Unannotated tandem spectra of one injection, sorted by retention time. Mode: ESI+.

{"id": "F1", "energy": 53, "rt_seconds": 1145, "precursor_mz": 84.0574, "moz": [56.0498, 70.1002, 84.0556], "i": [725, 271, 999]}

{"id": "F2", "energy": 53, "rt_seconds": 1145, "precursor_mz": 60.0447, "moz": [60.0448, 60.0811], "i": [63, 999]}

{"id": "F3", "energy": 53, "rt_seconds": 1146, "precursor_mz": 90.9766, "moz": [50.5325, 62.8007, 66.5901, 72.8808, 73.0843, 74.1627, 81.3616, 84.6973], "i": [565, 447, 540, 606, 999, 560, 522, 534]}

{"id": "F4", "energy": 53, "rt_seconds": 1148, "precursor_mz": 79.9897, "moz": [59.9712, 63.8595, 70.6590, 74.3735], "i": [854, 911, 999, 990]}

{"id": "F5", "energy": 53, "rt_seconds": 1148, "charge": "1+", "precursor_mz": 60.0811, "moz": [60.0447, 60.0560, 60.0811], "i": [64, 9, 999]}

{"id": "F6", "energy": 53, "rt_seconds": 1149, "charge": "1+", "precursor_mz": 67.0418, "moz": [66.0341, 67.0293, 67.0374], "i": [480, 999, 156]}

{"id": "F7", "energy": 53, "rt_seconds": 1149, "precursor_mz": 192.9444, "moz": [51.4138, 98.5437, 140.8181, 169.5927], "i": [696, 891, 929, 999]}

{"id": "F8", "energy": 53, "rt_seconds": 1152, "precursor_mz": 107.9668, "moz": [55.9135, 79.1019, 86.0603, 92.0016], "i": [450, 472, 533, 999]}

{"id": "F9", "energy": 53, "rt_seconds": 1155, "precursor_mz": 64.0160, "moz": [51.0253, 53.4788, 64.0183], "i": [389, 413, 999]}

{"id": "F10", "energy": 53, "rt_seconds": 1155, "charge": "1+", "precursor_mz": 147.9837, "moz": [59.3661, 60.2128, 79.4866, 82.7319, 88.4008, 107.9671, 117.1040], "i": [457, 639, 535, 591, 629, 999, 574]}

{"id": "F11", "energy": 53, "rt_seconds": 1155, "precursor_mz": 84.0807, "moz": [56.0500, 84.0809], "i": [304, 999]}

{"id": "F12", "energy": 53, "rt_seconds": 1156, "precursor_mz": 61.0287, "moz": [51.4093, 51.4379, 52.8916, 53.7489, 54.3294, 55.6507, 56.0557, 59.3855, 61.0286], "i": [243, 253, 214, 268, 228, 213, 231, 294, 999]}

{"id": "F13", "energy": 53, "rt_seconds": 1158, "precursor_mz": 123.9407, "moz": [50.9240, 64.9106, 79.0967, 92.0004], "i": [605, 670, 553, 999]}

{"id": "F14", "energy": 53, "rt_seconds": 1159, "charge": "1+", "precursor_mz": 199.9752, "moz": [87.9912, 90.9769, 92.0031, 118.9564], "i": [419, 470, 999, 450]}

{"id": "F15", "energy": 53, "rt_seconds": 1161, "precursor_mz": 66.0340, "moz": [56.8471, 66.0340], "i": [34, 999]}

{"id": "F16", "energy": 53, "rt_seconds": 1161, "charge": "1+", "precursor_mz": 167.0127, "moz": [51.6464, 59.4930, 74.8191, 82.3470, 86.6608, 124.3046, 130.9697], "i": [643, 733, 940, 809, 831, 999, 759]}

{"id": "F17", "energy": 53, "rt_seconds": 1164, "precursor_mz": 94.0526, "moz": [56.9694, 58.8946, 87.9936], "i": [886, 902, 999]}

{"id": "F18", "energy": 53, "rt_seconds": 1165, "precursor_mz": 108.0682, "moz": [52.8370, 53.8153, 63.4319, 66.3649, 70.3537, 80.8160, 85.5091, 86.7166, 88.2525, 102.0576], "i": [680, 677, 784, 708, 717, 762, 728, 999, 737, 927]}

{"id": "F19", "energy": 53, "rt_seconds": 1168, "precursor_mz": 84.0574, "moz": [56.0498, 84.0557], "i": [281, 999]}

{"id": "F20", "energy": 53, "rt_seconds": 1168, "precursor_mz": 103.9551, "moz": [58.0655, 60.0811, 62.0603, 86.0603, 86.0962, 92.0028], "i": [984, 737, 999, 745, 392, 549]}

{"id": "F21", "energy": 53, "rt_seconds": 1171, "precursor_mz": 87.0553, "moz": [55.5521, 59.0842, 87.0553], "i": [89, 91, 999]}

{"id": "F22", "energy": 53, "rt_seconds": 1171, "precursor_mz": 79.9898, "moz": [50.5652, 52.0184, 52.5050, 54.5142, 56.2938, 78.4423], "i": [742, 821, 853, 764, 749, 999]}

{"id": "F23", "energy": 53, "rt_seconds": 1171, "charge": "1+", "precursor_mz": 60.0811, "moz": [60.0447, 60.0559, 60.0811], "i": [58, 10, 999]}

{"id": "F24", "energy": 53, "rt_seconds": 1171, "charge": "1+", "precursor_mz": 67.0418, "moz": [50.3439, 51.5469, 53.6831], "i": [779, 802, 999]}

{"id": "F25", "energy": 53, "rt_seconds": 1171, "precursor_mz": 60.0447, "moz": [60.0447, 60.0811], "i": [58, 999]}

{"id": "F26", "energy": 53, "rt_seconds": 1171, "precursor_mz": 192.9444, "moz": [52.5904, 73.3645, 86.8562, 101.7725, 106.5863, 125.2006, 132.7323], "i": [709, 729, 999, 864, 881, 911, 846]}

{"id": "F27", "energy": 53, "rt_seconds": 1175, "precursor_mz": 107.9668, "moz": [80.1017, 92.0014, 96.8555], "i": [480, 999, 510]}

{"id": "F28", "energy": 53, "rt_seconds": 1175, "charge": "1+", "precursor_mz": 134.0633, "moz": [55.9102, 56.0500, 59.9906, 134.0638], "i": [207, 300, 522, 999]}

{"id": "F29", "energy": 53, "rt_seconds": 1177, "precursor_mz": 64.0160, "moz": [55.1986, 64.0184], "i": [360, 999]}

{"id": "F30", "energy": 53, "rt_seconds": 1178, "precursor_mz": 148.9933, "moz": [65.9623, 84.9060, 106.9375], "i": [940, 999, 963]}

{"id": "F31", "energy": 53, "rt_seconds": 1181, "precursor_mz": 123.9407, "moz": [53.9477, 65.9036, 89.0211, 92.0029], "i": [577, 536, 626, 999]}

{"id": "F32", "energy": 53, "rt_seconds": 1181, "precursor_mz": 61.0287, "moz": [51.2014, 56.1017, 61.0287], "i": [273, 324, 999]}

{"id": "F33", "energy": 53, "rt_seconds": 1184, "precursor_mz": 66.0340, "moz": [59.3670, 62.1846, 66.0341], "i": [47, 43, 999]}

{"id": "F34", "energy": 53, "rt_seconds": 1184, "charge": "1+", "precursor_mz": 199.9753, "moz": [56.9694, 62.4360, 67.2767, 73.2377, 81.5877, 92.0015, 95.0484, 99.6340, 122.2908, 182.5859], "i": [774, 857, 795, 846, 795, 909, 851, 935, 902, 999]}

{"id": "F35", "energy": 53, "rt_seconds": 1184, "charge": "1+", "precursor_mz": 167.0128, "moz": [62.0780, 79.9410, 91.0593, 92.0027], "i": [747, 726, 719, 999]}

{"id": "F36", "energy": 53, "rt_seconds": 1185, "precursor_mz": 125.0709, "moz": [69.0164, 83.0605, 125.0713], "i": [213, 445, 999]}

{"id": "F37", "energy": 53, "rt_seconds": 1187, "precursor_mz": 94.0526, "moz": [52.0185, 59.0889, 60.4434, 63.1354, 66.3859, 70.1371, 90.7235], "i": [817, 686, 777, 815, 694, 707, 999]}

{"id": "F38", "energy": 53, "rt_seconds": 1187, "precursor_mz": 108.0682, "moz": [56.3726, 59.5583, 65.1905, 69.4787, 81.3975, 94.3037, 102.4421], "i": [916, 777, 931, 895, 999, 972, 953]}

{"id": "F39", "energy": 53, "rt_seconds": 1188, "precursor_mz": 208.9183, "moz": [50.2654, 80.9934, 83.5773, 92.0028, 145.0098, 159.4215, 161.6306], "i": [443, 613, 541, 999, 674, 559, 609]}

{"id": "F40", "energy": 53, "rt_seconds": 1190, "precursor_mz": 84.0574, "moz": [56.0497, 84.0557], "i": [485, 999]}

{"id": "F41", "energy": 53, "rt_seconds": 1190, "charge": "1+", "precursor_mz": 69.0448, "moz": [64.5501, 69.0449], "i": [26, 999]}

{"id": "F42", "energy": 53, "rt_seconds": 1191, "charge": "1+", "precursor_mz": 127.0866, "moz": [54.9230, 55.9977, 69.0261, 85.0765, 86.0602, 92.0021, 127.0869], "i": [305, 308, 401, 353, 888, 593, 999]}

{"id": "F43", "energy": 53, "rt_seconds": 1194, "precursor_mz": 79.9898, "moz": [64.4371, 69.0583], "i": [898, 999]}

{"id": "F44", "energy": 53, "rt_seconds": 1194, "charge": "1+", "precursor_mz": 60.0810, "moz": [60.0447, 60.0559, 60.0811], "i": [72, 11, 999]}

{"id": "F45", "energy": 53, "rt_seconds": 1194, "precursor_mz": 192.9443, "moz": [50.7472, 55.6052, 66.3937, 66.8705, 76.5804, 79.4360, 86.7061, 87.8152, 130.6674, 176.5990], "i": [598, 611, 577, 705, 623, 678, 999, 704, 673, 734]}

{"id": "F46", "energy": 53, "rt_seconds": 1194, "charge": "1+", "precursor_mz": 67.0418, "moz": [57.4197, 58.4411], "i": [999, 894]}

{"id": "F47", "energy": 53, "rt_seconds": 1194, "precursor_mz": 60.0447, "moz": [60.0447, 60.0811], "i": [69, 999]}

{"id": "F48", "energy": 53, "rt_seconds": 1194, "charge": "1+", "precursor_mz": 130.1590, "moz": [52.7823, 54.5211, 56.0499, 74.0602, 79.6898, 101.7809, 107.5805, 126.1784], "i": [425, 472, 999, 609, 585, 522, 631, 490]}

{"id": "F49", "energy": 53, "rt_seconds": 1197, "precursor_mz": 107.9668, "moz": [92.0036, 97.5719], "i": [999, 939]}

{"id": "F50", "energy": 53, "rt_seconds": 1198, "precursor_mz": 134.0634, "moz": [72.6699, 75.1245, 88.0218, 91.9203, 94.5730, 134.0631], "i": [195, 211, 297, 228, 226, 999]}

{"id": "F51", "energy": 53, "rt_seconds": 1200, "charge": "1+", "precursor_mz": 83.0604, "moz": [83.0605], "i": [999]}

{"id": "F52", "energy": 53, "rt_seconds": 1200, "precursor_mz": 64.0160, "moz": [57.3395, 58.4797, 64.0187], "i": [547, 626, 999]}

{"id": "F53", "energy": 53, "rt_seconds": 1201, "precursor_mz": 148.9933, "moz": [56.0143, 71.9378, 76.9662, 92.0068], "i": [701, 750, 907, 999]}

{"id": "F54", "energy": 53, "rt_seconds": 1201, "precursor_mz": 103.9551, "moz": [58.0654, 60.0811, 61.9063, 62.0602, 78.0109, 86.0599, 86.0962], "i": [835, 697, 275, 999, 301, 577, 570]}

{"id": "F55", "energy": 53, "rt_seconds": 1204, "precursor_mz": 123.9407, "moz": [83.0605, 92.0037], "i": [974, 999]}

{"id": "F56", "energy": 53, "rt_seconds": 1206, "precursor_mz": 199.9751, "moz": [56.0542, 75.9828, 91.1213, 198.0522], "i": [680, 999, 779, 969]}

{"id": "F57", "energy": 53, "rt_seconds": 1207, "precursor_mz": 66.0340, "moz": [56.9818, 59.7725, 63.0529, 66.0340], "i": [37, 36, 37, 999]}

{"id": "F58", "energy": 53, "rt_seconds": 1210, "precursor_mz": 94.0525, "moz": [52.0188, 56.1092, 58.2792, 66.0420], "i": [721, 999, 815, 856]}

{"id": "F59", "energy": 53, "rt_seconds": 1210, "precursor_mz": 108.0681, "moz": [76.8181], "i": [999]}

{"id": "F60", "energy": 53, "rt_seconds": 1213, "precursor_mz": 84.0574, "moz": [56.0498, 84.0559], "i": [613, 999]}

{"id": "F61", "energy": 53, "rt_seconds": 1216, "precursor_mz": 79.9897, "moz": [52.0186, 54.3832, 55.2921, 59.2110], "i": [999, 922, 720, 909]}

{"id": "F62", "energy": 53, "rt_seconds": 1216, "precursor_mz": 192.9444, "moz": [63.3890, 83.2845, 91.0850, 92.0201, 114.9149, 151.5896], "i": [892, 948, 966, 990, 999, 939]}

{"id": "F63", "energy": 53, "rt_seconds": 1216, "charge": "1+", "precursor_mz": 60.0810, "moz": [60.0447, 60.0811], "i": [73, 999]}

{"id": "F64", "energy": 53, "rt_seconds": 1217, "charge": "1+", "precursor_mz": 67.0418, "moz": [66.0340, 67.0293, 67.0375, 67.0420], "i": [704, 999, 198, 163]}

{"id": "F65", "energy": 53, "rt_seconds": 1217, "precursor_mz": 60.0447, "moz": [60.0447, 60.0559, 60.0811], "i": [65, 9, 999]}

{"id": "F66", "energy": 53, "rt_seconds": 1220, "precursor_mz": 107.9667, "moz": [92.0024, 104.9864], "i": [999, 496]}

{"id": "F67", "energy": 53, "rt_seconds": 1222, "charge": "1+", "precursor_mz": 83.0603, "moz": [74.0218, 83.0604], "i": [137, 999]}

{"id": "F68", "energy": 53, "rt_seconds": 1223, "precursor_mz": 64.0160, "moz": [53.1363, 62.0568, 64.0184], "i": [420, 346, 999]}

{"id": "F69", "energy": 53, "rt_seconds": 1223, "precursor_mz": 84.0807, "moz": [56.0499, 84.0809], "i": [295, 999]}

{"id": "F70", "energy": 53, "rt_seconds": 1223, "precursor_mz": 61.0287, "moz": [60.4957, 61.0286, 61.0399, 61.0844], "i": [91, 323, 341, 999]}

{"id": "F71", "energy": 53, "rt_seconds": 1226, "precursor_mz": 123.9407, "moz": [73.9306, 76.0079, 92.0042], "i": [813, 657, 999]}

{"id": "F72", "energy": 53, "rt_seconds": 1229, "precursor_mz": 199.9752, "moz": [53.8004, 56.2383, 56.8295, 60.8999, 79.1743, 90.9769, 106.6183], "i": [714, 810, 961, 810, 994, 999, 959]}

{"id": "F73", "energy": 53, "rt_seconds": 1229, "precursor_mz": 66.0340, "moz": [66.0341], "i": [999]}

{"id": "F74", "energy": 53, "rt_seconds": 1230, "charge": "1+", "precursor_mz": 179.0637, "moz": [74.9091, 92.0029, 136.0218, 179.0636], "i": [97, 199, 391, 999]}

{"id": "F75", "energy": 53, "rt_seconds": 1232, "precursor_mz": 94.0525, "moz": [52.0186, 54.4364, 94.0525], "i": [949, 798, 999]}

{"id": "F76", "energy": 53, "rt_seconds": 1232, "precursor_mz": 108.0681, "moz": [70.4367, 83.7689, 86.2611], "i": [999, 961, 974]}

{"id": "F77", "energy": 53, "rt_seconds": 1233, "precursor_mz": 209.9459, "moz": [57.9565, 63.4485, 63.8125, 92.0033, 149.0155], "i": [429, 490, 466, 999, 547]}

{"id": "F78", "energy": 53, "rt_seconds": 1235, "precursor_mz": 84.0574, "moz": [56.0500, 84.0559], "i": [605, 999]}

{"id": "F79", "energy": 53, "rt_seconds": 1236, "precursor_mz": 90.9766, "moz": [50.3846, 50.3979, 53.8840, 56.6990, 58.3113, 73.0845, 73.1564, 81.8922], "i": [383, 385, 375, 413, 489, 999, 484, 545]}

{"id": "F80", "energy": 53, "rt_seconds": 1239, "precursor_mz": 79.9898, "moz": [54.0675, 55.6107, 71.2291], "i": [768, 977, 999]}

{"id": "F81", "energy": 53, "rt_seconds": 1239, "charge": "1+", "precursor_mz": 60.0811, "moz": [60.0447, 60.0559, 60.0811], "i": [70, 9, 999]}

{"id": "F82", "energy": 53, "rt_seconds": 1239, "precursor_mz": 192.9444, "moz": [51.7813, 55.3490, 55.5870, 62.2385, 65.2918, 68.9701, 76.4375, 86.7052, 106.0051, 119.5300, 121.2907], "i": [769, 791, 856, 835, 751, 856, 933, 999, 864, 883, 873]}

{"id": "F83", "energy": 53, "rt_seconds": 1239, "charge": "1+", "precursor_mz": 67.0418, "moz": [50.0356, 54.1895, 57.3864], "i": [876, 848, 999]}

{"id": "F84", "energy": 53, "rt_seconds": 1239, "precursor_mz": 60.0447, "moz": [60.0447, 60.0811], "i": [70, 999]}

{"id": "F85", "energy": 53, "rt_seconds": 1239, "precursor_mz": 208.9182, "moz": [72.9442, 84.9601, 85.0921, 90.0055, 92.0039, 140.9577, 153.1512], "i": [601, 759, 571, 733, 999, 589, 634]}

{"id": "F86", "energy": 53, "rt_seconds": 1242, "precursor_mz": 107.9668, "moz": [65.3215, 66.1837, 72.3096, 75.4492, 83.6245, 86.7067, 92.0034], "i": [519, 478, 524, 530, 631, 603, 999]}

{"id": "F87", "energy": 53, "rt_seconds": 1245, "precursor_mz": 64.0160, "moz": [64.0184], "i": [999]}

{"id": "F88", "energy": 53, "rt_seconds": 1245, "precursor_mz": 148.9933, "moz": [53.2436, 59.3917, 71.6087, 87.4623, 97.5700, 107.9671, 112.1809, 136.6332], "i": [478, 524, 684, 707, 588, 999, 639, 737]}

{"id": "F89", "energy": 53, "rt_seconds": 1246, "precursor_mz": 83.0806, "moz": [51.9430, 56.0500, 69.0363, 74.0963], "i": [521, 999, 582, 574]}

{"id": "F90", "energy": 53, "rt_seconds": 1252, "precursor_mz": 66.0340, "moz": [50.1292, 66.0341], "i": [35, 999]}

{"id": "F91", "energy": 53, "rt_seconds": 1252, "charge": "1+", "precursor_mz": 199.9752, "moz": [52.5067, 86.7097, 87.4612, 88.9621, 93.9677, 127.8675], "i": [792, 800, 782, 896, 902, 999]}

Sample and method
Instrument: Thermo Q Exactive Orbitrap
Run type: blank
Study: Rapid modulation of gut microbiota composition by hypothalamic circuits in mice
